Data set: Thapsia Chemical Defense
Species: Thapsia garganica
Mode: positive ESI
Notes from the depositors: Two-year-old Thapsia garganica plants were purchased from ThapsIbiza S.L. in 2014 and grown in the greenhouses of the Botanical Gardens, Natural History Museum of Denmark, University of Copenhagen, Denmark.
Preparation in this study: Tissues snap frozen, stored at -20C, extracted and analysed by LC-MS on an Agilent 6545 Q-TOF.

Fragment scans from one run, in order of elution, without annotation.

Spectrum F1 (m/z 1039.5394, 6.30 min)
m/e = 651.3881; 385.1629; 633.3775; 695.3774; 341.1725; 607.3956; 696.3841; 1039.5465; 652.3884; 634.3824; 309.1469; 386.1677; 647.4044; 327.1543; 283.1655; 265.1565; 995.5486; 342.1781; 493.0682; 951.5493; 731.4557; 269.2101
rel_int = 100; 85; 73; 66; 49; 24; 10; 9; 9; 9; 9; 5; 5; 5; 4; 4; 4; 4; 4; 3; 3; 3

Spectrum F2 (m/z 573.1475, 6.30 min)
m/e = 97.1027; 240.0773; 249.1095; 571.3229; 571.4962; 269.2097; 240.1425
rel_int = 100; 66; 44; 27; 10; 9; 2

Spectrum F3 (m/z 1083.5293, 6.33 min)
m/e = 695.3755; 677.3665; 739.3651; 385.1610; 353.1349; 371.1461; 633.3748; 101.0712; 651.3897; 347.2177; 429.1515; 357.1620; 628.2973; 341.1728; 327.1172; 386.1709; 309.1452; 678.6369; 1083.5316; 741.5266; 692.3873; 281.1557
rel_int = 100; 65; 48; 46; 17; 14; 14; 13; 12; 11; 11; 11; 10; 9; 9; 9; 8; 8; 8; 7; 6; 6

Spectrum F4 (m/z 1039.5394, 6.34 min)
m/e = 385.1630; 651.3882; 341.1730; 633.3797; 695.3799; 607.3970; 1039.5399; 386.1641; 951.5653; 327.1550; 905.5388; 342.1722; 102.0896; 652.3905; 297.1827; 341.7879; 695.8900; 634.3846; 309.1451; 634.9780; 677.3792; 647.5306
rel_int = 100; 86; 66; 60; 44; 18; 11; 8; 8; 6; 6; 5; 5; 5; 4; 4; 4; 4; 4; 4; 3; 3

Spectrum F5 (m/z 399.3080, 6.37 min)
m/e = 399.3086; 82.3954; 215.8005; 82.4074
rel_int = 100; 31; 10; 8

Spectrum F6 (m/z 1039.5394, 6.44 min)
m/e = 385.1622; 651.3857; 633.3730; 695.3757; 341.1725; 309.1463; 1039.5338; 607.3939; 652.3942; 146.1061; 297.1808; 347.2174; 386.1613; 652.2217; 650.0150; 696.1037; 369.1350; 1036.3702; 647.6463; 385.4661; 385.2604; 371.1471
rel_int = 100; 74; 72; 63; 45; 16; 10; 8; 7; 6; 6; 6; 4; 4; 4; 3; 2; 2; 2; 2; 2; 2

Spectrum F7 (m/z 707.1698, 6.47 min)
m/e = 707.1691; 88.0747; 588.5422; 60.0429; 372.0983; 704.6086; 578.5219; 298.0878; 703.1901; 595.4761
rel_int = 100; 1; 1; 1; 1; 1; 1; 1; 1; 1

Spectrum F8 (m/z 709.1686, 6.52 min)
m/e = 709.1702; 597.4817; 101.0708; 447.3444; 134.9840; 629.5204; 352.1984; 119.0837; 471.2535; 704.8497; 356.1918; 326.2423; 598.6381; 598.8291; 597.6006; 598.2526; 665.6868; 598.3811; 704.7409
rel_int = 100; 17; 6; 5; 5; 3; 2; 2; 2; 1; 1; 1; 1; 1; 1; 1; 1; 1; 1

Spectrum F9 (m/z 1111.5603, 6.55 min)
m/e = 1111.5594; 691.3820; 767.3936; 1067.5607; 385.1619; 674.3276; 443.1687; 1018.6487; 95.0837; 383.2430; 687.5557; 767.4467; 691.7817; 748.3705; 692.0493; 784.3815; 691.5554; 691.5173; 993.4952; 692.4166; 709.3888; 1054.4031
rel_int = 100; 55; 21; 9; 6; 6; 5; 5; 3; 3; 3; 3; 3; 3; 3; 2; 2; 2; 2; 2; 1; 1

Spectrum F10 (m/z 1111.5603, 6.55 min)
m/e = 691.3820; 767.3968; 399.1774; 749.3806; 443.1665; 59.0484; 1067.5570; 367.1505; 768.3955; 608.6516; 383.1838; 385.1640; 383.1415; 325.2336; 767.9923; 381.1630; 692.0366; 691.5395; 691.5847; 299.1598; 768.6148; 733.6885
rel_int = 100; 86; 15; 8; 7; 6; 6; 5; 5; 5; 5; 4; 4; 3; 3; 3; 3; 3; 3; 3; 3; 3

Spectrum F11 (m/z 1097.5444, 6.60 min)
m/e = 1097.5453; 691.3823; 101.0693; 692.3872; 323.1663; 448.0839; 1054.5431; 1092.6763; 850.5029; 884.8607; 603.4384; 1091.7415; 1080.6543; 691.5111; 703.1547; 692.4380; 429.4741; 1091.1464
rel_int = 100; 16; 3; 3; 3; 2; 1; 1; 1; 1; 1; 1; 1; 1; 1; 1; 1; 1

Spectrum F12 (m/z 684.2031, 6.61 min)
m/e = 341.0181; 73.0465; 221.0851; 147.0645; 355.0684; 207.0319; 266.9986; 400.9834; 281.0518; 223.0640; 59.0604; 342.0222; 402.2510; 57.0385; 60.0444; 356.0678; 222.0387; 342.1424; 341.1057; 73.0797
rel_int = 100; 72; 51; 22; 21; 18; 14; 12; 12; 7; 7; 6; 4; 4; 4; 3; 3; 3; 2; 2

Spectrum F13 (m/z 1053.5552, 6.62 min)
m/e = 691.3820; 1053.5558; 692.3832; 385.1599; 691.5121
rel_int = 100; 48; 11; 3; 2

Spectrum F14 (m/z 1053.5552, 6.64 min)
m/e = 691.3835; 385.1642; 341.1721; 692.3867; 323.1602; 709.3928; 367.1545; 691.4881; 691.5195; 349.1418
rel_int = 100; 14; 11; 8; 6; 4; 3; 3; 3; 2

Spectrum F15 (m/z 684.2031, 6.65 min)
m/e = 73.0464; 147.0642; 341.0185; 281.0511; 266.9986; 207.0312; 221.0830; 324.9868; 355.0713; 400.9849; 326.9669; 222.0815; 149.0439; 57.0699; 117.0676; 475.0087; 223.0642; 73.0889; 356.0680; 250.9668; 207.9795; 415.0390
rel_int = 100; 60; 59; 20; 15; 14; 14; 11; 10; 8; 5; 5; 5; 5; 4; 3; 3; 3; 3; 2; 2; 2

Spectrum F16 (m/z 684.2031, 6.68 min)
m/e = 684.2032; 429.0881; 341.0186; 355.0695; 430.0896; 221.0840; 281.0508; 356.1002; 295.0987; 427.2188; 445.4008; 207.0316; 429.1490
rel_int = 100; 10; 4; 3; 2; 2; 2; 1; 1; 1; 1; 1; 1

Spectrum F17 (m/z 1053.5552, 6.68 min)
m/e = 1053.5553; 691.3820; 1009.5514; 101.0689; 627.3397; 654.3242; 687.5998; 692.3866; 692.6379; 387.2733; 1047.5071; 695.0654; 692.5471; 1007.4249; 1051.8271; 953.6497; 1049.1169; 691.7565
rel_int = 100; 14; 2; 2; 1; 1; 1; 1; 1; 1; 1; 1; 1; 1; 1; 1; 1; 1

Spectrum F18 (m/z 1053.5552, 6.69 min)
m/e = 691.3825; 385.1615; 709.3934; 341.1727; 692.3871; 367.1535; 691.5088
rel_int = 100; 11; 11; 10; 8; 5; 2

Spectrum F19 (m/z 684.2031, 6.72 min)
m/e = 73.0468; 341.0178; 147.0655; 281.0515; 266.9991; 207.0308; 221.0837; 355.0683; 342.0132; 400.9836; 295.1022; 341.3369; 60.0446; 73.0892; 222.0845; 209.0092; 267.9980; 475.0012; 267.2612; 207.8873; 605.4763; 401.9815
rel_int = 100; 93; 66; 40; 40; 39; 24; 13; 13; 8; 8; 7; 5; 5; 4; 4; 3; 3; 3; 3; 3; 3

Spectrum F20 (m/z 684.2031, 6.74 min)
m/e = 73.0467; 341.0178; 267.0001; 207.0318; 221.0846; 147.0649; 400.9843; 281.0486; 355.0703; 324.9885; 429.0861; 475.0041; 342.0177; 222.0856; 207.2334; 355.6876; 341.0867; 342.1279; 73.0913
rel_int = 100; 70; 31; 30; 28; 24; 23; 21; 16; 7; 5; 5; 4; 4; 3; 3; 2; 2; 2

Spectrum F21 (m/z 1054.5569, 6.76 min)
m/e = 692.3871; 1054.5597; 691.3834; 101.0704; 368.1535; 341.1653; 241.1384; 695.0219; 693.1715; 652.4006; 1010.5797; 1010.6151; 342.2482; 694.7133; 868.6985; 691.4560; 385.1667
rel_int = 100; 99; 54; 25; 10; 9; 8; 5; 5; 4; 4; 4; 4; 3; 2; 2; 2

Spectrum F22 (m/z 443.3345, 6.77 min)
m/e = 443.3387; 40.0309; 40.0415
rel_int = 100; 18; 4

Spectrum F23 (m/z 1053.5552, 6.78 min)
m/e = 1053.5569; 691.3823; 1011.4597; 700.6555; 1050.2223; 692.6472; 1009.5447; 1046.8949; 279.7837; 385.1601; 1047.2181; 1047.2667; 926.4186; 715.6238; 963.5961; 1050.9048
rel_int = 100; 18; 4; 2; 2; 2; 2; 2; 1; 1; 1; 1; 1; 1; 1; 1

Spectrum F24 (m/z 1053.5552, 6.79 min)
m/e = 691.3850; 385.1647; 367.1488; 709.3905; 341.1717; 692.3901; 1053.5444; 403.3566; 1009.5693; 923.6154; 101.0722; 691.4828; 361.1087; 691.5198; 691.6845; 705.0711
rel_int = 100; 37; 12; 11; 9; 8; 6; 5; 5; 3; 3; 3; 3; 2; 2; 2

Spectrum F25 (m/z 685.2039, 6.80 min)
m/e = 73.0466; 342.0191; 341.0180; 221.0831; 148.0652; 281.0500; 355.0670; 147.0638; 208.0311; 74.0551; 430.0917; 398.3485; 73.0811; 475.9999; 356.0695; 267.0005; 327.9673; 223.0617; 268.0021; 101.0708; 613.3781; 224.0623
rel_int = 100; 44; 29; 26; 18; 11; 10; 9; 9; 7; 7; 6; 5; 5; 5; 4; 4; 4; 4; 4; 4; 4

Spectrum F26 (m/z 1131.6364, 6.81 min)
m/e = 1131.6385; 101.0708; 60.0454; 1127.3966; 1124.5558; 781.1308; 466.0339; 882.5656; 271.1692; 1124.2568; 1124.7988; 1129.4161
rel_int = 100; 14; 4; 2; 2; 1; 1; 1; 1; 1; 1; 1

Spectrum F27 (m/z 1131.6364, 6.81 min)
m/e = 1131.6361; 101.0708; 299.1658; 325.2385; 102.0906; 101.1185; 1129.1156; 516.6729; 439.6508; 641.4058; 1124.6489
rel_int = 100; 57; 5; 4; 3; 2; 2; 2; 2; 1; 1

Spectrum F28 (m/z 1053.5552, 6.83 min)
m/e = 709.3935; 691.3826; 385.1611; 710.3970; 367.1507; 1009.5778; 159.0814; 692.3801; 710.4465; 691.6406; 709.5447; 323.1682; 709.6041; 709.2062; 341.1761; 710.8510; 692.2198; 299.1598; 705.1111; 691.7463; 894.7088; 705.9261
rel_int = 100; 94; 41; 31; 22; 17; 13; 10; 9; 8; 7; 7; 5; 5; 5; 5; 4; 4; 4; 4; 4; 3

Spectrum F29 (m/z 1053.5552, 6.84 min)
m/e = 709.3920; 691.3831; 385.1613; 341.1717; 692.3911; 60.0438; 1053.5490; 1009.5526; 710.3929; 1010.9736; 101.0685; 709.4872; 211.1490; 367.9538; 367.1498; 710.9813; 385.7470; 895.3378; 691.6533; 710.5406
rel_int = 100; 33; 22; 11; 11; 11; 8; 8; 7; 6; 5; 4; 4; 4; 3; 3; 2; 2; 2; 2

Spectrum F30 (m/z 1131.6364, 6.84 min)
m/e = 1131.6376; 101.0708; 102.0909; 299.1626; 769.9614; 641.4012; 769.4675; 1125.6759; 1128.4502; 299.2018; 101.1179; 1128.0216; 299.2186
rel_int = 100; 53; 22; 16; 6; 6; 4; 4; 3; 2; 2; 1; 1

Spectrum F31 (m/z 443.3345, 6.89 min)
m/e = 443.3287; 46.6201; 40.6630; 338.1640
rel_int = 100; 84; 36; 7

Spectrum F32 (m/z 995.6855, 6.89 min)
m/e = 995.6825; 186.2217; 188.2314; 990.9371; 689.8609; 689.5115; 283.2010; 463.3126; 962.8148; 887.6006; 631.7577; 182.2077; 806.7568; 990.9803; 689.5556
rel_int = 100; 25; 17; 8; 5; 5; 4; 4; 3; 3; 3; 2; 2; 1; 1

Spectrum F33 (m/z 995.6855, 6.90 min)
m/e = 995.6822; 187.2249; 658.4333; 186.2239; 57.0691; 559.3274; 873.0487; 709.5377; 336.8560; 614.4809; 988.8798; 721.4230; 372.3152; 769.5840; 990.4897; 893.6129; 966.6551; 718.7314; 387.6730; 854.4767; 728.9421; 854.2645
rel_int = 100; 79; 75; 74; 71; 71; 38; 36; 35; 30; 25; 22; 20; 19; 18; 16; 14; 12; 11; 10; 8; 7

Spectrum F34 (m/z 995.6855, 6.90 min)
m/e = 738.4621; 591.3297; 138.1367; 283.2972; 186.2223; 907.5978; 984.0455; 639.3746; 820.4910; 797.5258; 869.9302; 794.5583; 351.2127; 960.6600; 167.0500; 755.3809; 820.5201; 617.3000; 345.7756; 351.2515; 741.4630; 138.1578
rel_int = 100; 92; 86; 84; 67; 61; 55; 52; 49; 48; 44; 42; 41; 31; 27; 27; 21; 21; 17; 12; 11; 10

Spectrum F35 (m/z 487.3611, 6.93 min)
m/e = 305.1535; 65.6731; 94.6618
rel_int = 100; 73; 67

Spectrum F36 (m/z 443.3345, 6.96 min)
m/e = 443.3391; 261.1302; 212.2101
rel_int = 100; 23; 2

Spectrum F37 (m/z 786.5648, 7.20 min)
m/e = 102.0903; 60.0431; 786.5605; 405.8239; 768.5423; 253.7875; 667.4156; 503.3035; 257.1961; 98.8835; 102.1199; 744.4164; 781.4996; 768.6099
rel_int = 100; 32; 31; 17; 11; 9; 6; 5; 5; 4; 3; 3; 3; 2

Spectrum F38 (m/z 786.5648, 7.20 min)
m/e = 60.0441; 102.0894; 200.0574; 375.2906; 629.7986; 60.0731; 200.0818; 102.1365
rel_int = 100; 65; 23; 22; 20; 7; 5; 3

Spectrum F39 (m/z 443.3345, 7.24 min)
m/e = 443.3382; 441.0379; 184.0751; 130.0516; 441.1152
rel_int = 100; 26; 15; 8; 2

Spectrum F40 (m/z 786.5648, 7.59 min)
m/e = 60.0432; 102.0904; 689.4858; 101.8903; 786.5674; 145.8665; 242.1688; 60.0709; 102.1224
rel_int = 100; 55; 25; 23; 17; 13; 10; 5; 5

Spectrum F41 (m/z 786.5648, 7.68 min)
m/e = 102.0910; 60.0441; 103.0937; 786.5643; 101.1200; 60.0737; 102.1364; 171.8828; 103.1236
rel_int = 100; 51; 21; 21; 7; 5; 4; 2; 2

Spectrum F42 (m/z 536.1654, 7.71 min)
m/e = 281.0522; 73.0465; 147.0651; 326.9675; 207.0335; 149.0447; 266.0196; 355.0712; 265.0184; 324.9889; 168.9553; 398.9956; 281.1749; 143.0721; 147.1297; 207.0676; 60.0414; 73.0912; 281.1149; 355.1287
rel_int = 100; 69; 53; 38; 37; 26; 21; 17; 11; 10; 9; 7; 5; 5; 4; 4; 3; 2; 2; 2

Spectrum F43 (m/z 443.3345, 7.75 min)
m/e = 443.3385; 145.1085; 438.4962; 441.2917
rel_int = 100; 34; 18; 16

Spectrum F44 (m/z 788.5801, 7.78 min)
m/e = 102.0910; 60.0440; 373.0981; 102.1319; 447.1234; 531.2169; 516.7343; 240.9839
rel_int = 100; 26; 4; 4; 4; 3; 3; 2

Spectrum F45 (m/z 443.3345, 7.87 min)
m/e = 443.3345; 87.1024
rel_int = 100; 28

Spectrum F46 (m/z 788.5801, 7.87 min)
m/e = 102.0913; 60.0441; 788.5844; 102.1424; 101.0676; 60.0840; 402.2180
rel_int = 100; 53; 25; 4; 3; 3; 2

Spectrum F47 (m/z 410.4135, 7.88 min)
m/e = 187.2239; 186.2203; 186.1719; 308.2413; 352.9896
rel_int = 100; 76; 6; 4; 2

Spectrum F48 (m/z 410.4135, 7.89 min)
m/e = 187.2242; 186.2199; 130.1602; 57.0707
rel_int = 100; 77; 47; 45

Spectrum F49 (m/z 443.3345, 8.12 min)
m/e = 443.3358; 361.1963
rel_int = 100; 9

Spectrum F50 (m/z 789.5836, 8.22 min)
m/e = 60.0435; 102.0906; 102.0739; 577.5121; 591.3623; 62.0479; 600.6989; 103.0954; 600.7244; 60.0834
rel_int = 100; 66; 18; 12; 12; 7; 5; 2; 2; 2

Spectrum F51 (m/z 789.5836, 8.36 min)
m/e = 102.0913; 789.5825; 60.0431; 103.0936; 61.0473; 600.3366; 103.1413; 102.1405
rel_int = 100; 37; 37; 36; 29; 10; 3; 3

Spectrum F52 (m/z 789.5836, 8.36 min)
m/e = 60.0435; 102.0910; 103.0934; 88.0776; 60.0842; 248.7868; 500.1391; 102.1336
rel_int = 100; 68; 30; 21; 4; 3; 3; 2

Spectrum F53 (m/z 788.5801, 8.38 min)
m/e = 102.0912; 60.0445; 788.5775; 435.0396; 59.0496; 60.0743; 102.1424; 683.1127
rel_int = 100; 60; 40; 4; 4; 3; 3; 2

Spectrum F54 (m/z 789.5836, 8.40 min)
m/e = 102.0916; 60.0426; 789.5784; 203.1209; 744.0374; 103.0949; 102.1423; 102.9615; 744.0662; 60.0871
rel_int = 100; 27; 24; 14; 6; 5; 5; 4; 2; 2

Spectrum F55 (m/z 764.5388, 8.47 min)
m/e = 102.0913; 60.0445; 764.5394; 101.0716; 102.0006; 102.1425; 59.0584
rel_int = 100; 39; 39; 5; 4; 3; 2

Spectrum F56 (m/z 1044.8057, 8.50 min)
m/e = 60.0438; 102.0891; 325.2344; 60.0750; 349.2334; 103.0939
rel_int = 100; 13; 12; 5; 4; 2

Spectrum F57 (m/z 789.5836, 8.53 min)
m/e = 102.0912; 60.0449; 103.0953; 789.5829; 101.0779; 102.1305; 160.8179
rel_int = 100; 57; 24; 16; 6; 3; 2

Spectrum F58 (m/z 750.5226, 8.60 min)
m/e = 88.0753; 60.0436; 88.1130
rel_int = 100; 12; 12

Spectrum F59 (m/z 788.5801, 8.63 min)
m/e = 102.0913; 60.0443; 788.5710; 575.5048; 102.1275
rel_int = 100; 42; 28; 6; 5

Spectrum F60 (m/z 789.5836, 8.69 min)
m/e = 60.0440; 102.0909; 61.0467; 169.0251; 103.0933; 101.0683; 397.3858; 60.0809; 59.0616; 669.3568
rel_int = 100; 24; 12; 7; 7; 6; 5; 3; 3; 2
